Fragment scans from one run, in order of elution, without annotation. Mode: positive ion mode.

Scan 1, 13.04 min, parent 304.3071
m/z       RA
-------------------
91.054    999
212.237   398
113.059   277
281.901   242
284.294   235
285.298   199
211.928   185
92.058    171
253.904   164
238.918   160
210.263   128
178.985   124
134.835   117
242.891   117
249.110   117
76.933    114
235.923   114
254.314   114

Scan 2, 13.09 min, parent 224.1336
m/z       RA
-------------------
165.055   999
91.054    856
224.135   710
93.070    616
121.065   429
166.055   373
120.057   248
105.048   232
132.958   194
165.077   167
179.976   165
132.968   157
95.085    97
140.996   97
222.131   97
122.065   95
218.039   89
94.940    86

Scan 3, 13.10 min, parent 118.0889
m/z       RA
-------------------
118.086   999
105.046   82
80.039    41
112.912   16

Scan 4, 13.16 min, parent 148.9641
m/z       RA
-------------------
121.032   999
105.045   305
90.904    259
106.912   231
84.083    204
116.969   194
111.007   185
110.924   148
129.146   92
115.004   83
72.073    55

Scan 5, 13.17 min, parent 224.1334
m/z       RA
-------------------
165.055   999
121.062   630
93.069    546
91.052    296
166.060   260
103.052   168
133.971   168
122.070   159
132.967   146
155.980   98
177.956   92
132.933   90
154.980   90
179.986   90
103.071   87
90.916    84
115.983   84
121.084   84

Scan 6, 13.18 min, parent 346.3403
m/z       RA
-------------------
328.320   999
310.311   678
310.333   231
298.311   205
329.329   192
311.312   164
328.369   86
329.352   84
95.084    59
292.304   57
79.056    52
282.884   51
330.319   48
228.888   45
248.899   42
282.335   41

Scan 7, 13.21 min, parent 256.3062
m/z       RA
-------------------
251.906   999
251.919   674
246.906   506
248.904   383
209.024   344
89.061    324
240.094   324
246.003   324
138.031   279
226.893   253
188.921   220
140.985   208
147.988   208
205.979   208
229.937   208
205.959   201
223.074   201
230.888   201

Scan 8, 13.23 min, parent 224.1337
m/z       RA
-------------------
165.054   999
224.130   538
91.053    348
121.066   321
93.071    269
116.975   254
177.958   129
132.967   120
179.981   107
119.049   105
132.959   102
103.053   97
122.068   97
79.052    94
118.041   89
133.963   82
114.945   79
148.966   79

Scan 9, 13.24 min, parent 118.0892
m/z       RA
-------------------
118.087   999
102.055   123
94.945    60
115.966   52
74.940    46
88.932    40

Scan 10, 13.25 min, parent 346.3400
m/z       RA
-------------------
328.317   999
310.310   622
276.954   228
282.874   218
249.253   205
310.357   200
158.987   186
336.749   172
178.115   158
235.907   158
278.983   158
327.057   158
281.898   153
98.984    149
280.283   149
211.021   144
225.895   144
250.826   144

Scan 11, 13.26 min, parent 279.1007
m/z       RA
-------------------
219.059   999
149.024   531
171.036   295
219.083   287
133.024   248
153.068   236
183.034   228
154.079   212
226.900   212
170.028   204
244.885   197
237.017   165
246.912   157
79.059    142
203.971   138
229.951   138
121.027   134
199.927   134

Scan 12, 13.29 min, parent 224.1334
m/z       RA
-------------------
165.053   999
91.054    874
224.130   475
121.062   326
93.070    303
77.037    145
177.959   143
155.975   132
179.979   127
166.059   123
103.050   120
116.972   118
148.960   118
132.966   103
206.089   87
118.978   85
200.974   80
96.972    78

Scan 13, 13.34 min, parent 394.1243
m/z       RA
-------------------
394.121   999
347.895   307
125.130   267
168.991   198
309.025   179
116.985   158
212.966   155
251.182   155
335.073   144
79.055    134
241.004   131
167.083   120
377.335   118
133.975   115
253.003   112
81.066    104
282.900   102
211.152   99

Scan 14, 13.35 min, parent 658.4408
m/z       RA
-------------------
246.093   999
202.099   983
143.025   259
184.088   255
201.096   252
305.137   237
305.141   231
323.153   221
118.085   217
184.102   145
203.100   139
351.842   119
323.140   111
203.111   98
247.099   85
185.093   82
323.172   82
615.448   78

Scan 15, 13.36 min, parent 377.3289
m/z       RA
-------------------
159.118   999
157.100   991
142.076   908
212.969   676
258.977   646
158.978   638
129.070   436
373.108   436
158.974   428
301.860   428
185.051   405
291.016   376
253.198   368
241.001   330
248.995   330
260.136   293
371.100   293
209.897   270

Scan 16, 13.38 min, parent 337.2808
m/z       RA
-------------------
305.138   999
193.013   556
323.150   216
165.017   206
219.878   166
193.042   156
222.875   146
334.860   143
290.926   140
292.877   140
137.026   127
232.914   120
149.022   117
264.903   117
221.862   113
282.875   113
157.131   107
323.163   107

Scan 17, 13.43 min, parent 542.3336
m/z       RA
-------------------
483.238   999
483.252   641
146.980   485
337.275   264
413.133   264
322.823   245
253.897   217
165.046   212
427.207   212
316.886   179
380.306   174
424.282   174
504.777   170
451.173   165
81.082    160
434.946   160
442.874   160
109.066   155

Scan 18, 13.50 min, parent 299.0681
m/z       RA
-------------------
227.029   999
251.908   765
259.910   757
283.026   580
239.173   516
225.053   483
171.979   475
253.909   435
225.045   411
252.900   403
254.887   403
284.033   387
276.849   379
239.140   330
228.033   298
209.013   290
291.691   290
279.937   274

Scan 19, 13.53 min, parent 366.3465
m/z       RA
-------------------
307.264   999
307.282   359
307.286   287
308.270   155
91.057    67
220.891   51
107.096   42
276.025   41

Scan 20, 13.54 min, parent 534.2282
m/z       RA
-------------------
473.157   999
474.150   573
230.939   356
489.103   299
442.077   286
475.158   248
488.731   242
454.026   229
269.178   216
156.041   210
118.089   204
345.186   204
473.078   204
105.073   197
189.140   197
86.095    191
221.873   191
226.980   191

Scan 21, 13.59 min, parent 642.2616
m/z       RA
-------------------
305.982   999
146.983   790
306.985   727
226.011   599
624.245   554
178.121   536
86.099    527
166.937   490
200.994   490
336.128   427
609.162   418
226.021   409
481.229   409
375.308   363
366.328   354
587.249   354
104.113   345
230.960   327

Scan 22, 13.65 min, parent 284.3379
m/z       RA
-------------------
256.891   999
279.905   794
251.907   685
233.900   573
261.896   573
228.893   426
238.879   347
116.972   314
269.928   226
115.963   214
246.911   205
235.902   172
249.909   172
252.907   172
280.908   157
252.918   145
253.898   145
276.912   142

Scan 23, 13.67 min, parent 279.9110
m/z       RA
-------------------
149.024   999
219.053   749
201.049   436
173.054   250
259.895   221
154.076   183
179.000   164
270.915   161
253.917   158
150.027   142
235.881   133
224.999   120
229.930   120
258.888   120
276.938   120
79.054    114
121.027   111
149.984   111

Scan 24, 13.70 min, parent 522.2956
m/z       RA
-------------------
337.275   999
338.278   241
520.339   240
184.074   220
95.085    48
104.106   45

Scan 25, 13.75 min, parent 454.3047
m/z       RA
-------------------
313.274   999
314.281   199
454.310   99
216.064   95
436.281   90
282.291   79
283.287   55
184.074   50
314.310   45
282.275   45
452.230   45
282.302   44
269.177   41
315.280   41

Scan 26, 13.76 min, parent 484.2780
m/z       RA
-------------------
299.255   999
155.008   514
379.233   424
440.803   174
260.056   163
445.739   134
381.827   125
438.238   113
205.077   107
386.830   99
98.984    96
380.273   96
299.816   93
313.275   93
376.931   93
380.228   93
383.807   93
455.799   93

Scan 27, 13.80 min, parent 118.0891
m/z       RA
-------------------
115.027   999
107.023   599
73.070    150

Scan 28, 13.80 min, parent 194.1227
m/z       RA
-------------------
107.049   999
135.044   921
105.070   322
133.067   269
136.050   158
192.138   142
194.125   139
135.071   125
105.045   100
119.980   94
138.067   92
85.946    86
90.048    80
103.055   80
106.046   78
101.942   75
104.058   75
90.041    72

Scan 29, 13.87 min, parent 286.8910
m/z       RA
-------------------
285.333   999
281.902   797
256.891   755
279.907   739
251.910   696
284.332   696
253.909   606
116.969   547
228.913   436
148.962   425
150.956   404
233.900   404
258.885   393
228.887   383
281.917   372
235.910   367
230.903   330
245.964   303

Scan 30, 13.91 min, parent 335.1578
m/z       RA
-------------------
288.881   999
286.883   761
149.131   571
289.884   476
290.878   476
238.909   353
217.887   347
248.917   326
288.899   299
219.892   292
228.056   279
101.963   258
191.141   238
211.871   231
289.874   231
146.054   217
185.932   217
272.880   217
